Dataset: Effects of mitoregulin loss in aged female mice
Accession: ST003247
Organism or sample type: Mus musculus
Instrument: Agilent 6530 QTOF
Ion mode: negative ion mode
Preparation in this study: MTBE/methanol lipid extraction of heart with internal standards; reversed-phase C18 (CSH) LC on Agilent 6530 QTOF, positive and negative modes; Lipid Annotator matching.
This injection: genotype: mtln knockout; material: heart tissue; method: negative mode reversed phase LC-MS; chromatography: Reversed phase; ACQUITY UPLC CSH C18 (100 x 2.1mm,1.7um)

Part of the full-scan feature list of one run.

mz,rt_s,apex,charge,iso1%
1648.1,433,2.7e2,-,-
819.5,433,2.6e2,-,-
1522.1,434,4.9e2,1,91
794.5,435,4.5e2,-,-
1620.1,435,3.7e2,1,93
824.5,435,4.3e2,-,-
635.4,437,4.4e2,-,-
823.5,437,4.0e2,-,-
113.0,437,3.4e2,-,-
793.6,437,3.3e2,-,-
1132.8,437,3.2e2,-,-
742.5,438,3.1e2,-,-
443.2,438,4.1e2,-,-
1517.1,439,4.5e2,1,80
760.5,443,3.4e2,-,-
1536.0,443,3.6e2,1,105
1553.1,444,3.2e2,-,-
899.6,445,4.3e2,-,-
875.5,445,3.2e2,-,-
974.7,446,3.5e2,-,-
856.6,448,4.5e2,-,-
1564.1,448,4.0e2,1,84
568.5,448,3.8e2,-,-
1568.1,448,3.2e2,1,90
1173.8,449,4.7e2,1,76
900.5,450,4.8e2,-,-
1578.1,450,2.8e2,-,-
874.6,451,4.1e2,1,75
751.5,452,2.3e2,-,-
1580.1,453,4.4e2,1,105
1598.1,455,4.6e2,1,102
819.6,455,5.0e2,-,-
960.5,457,3.2e2,-,-
895.6,457,3.1e2,-,-
1456.1,461,3.3e2,-,-
837.6,462,3.8e2,-,-
876.6,464,3.5e2,-,-
853.6,464,3.2e2,-,-
866.6,465,4.1e2,-,-
874.6,465,3.8e2,-,-
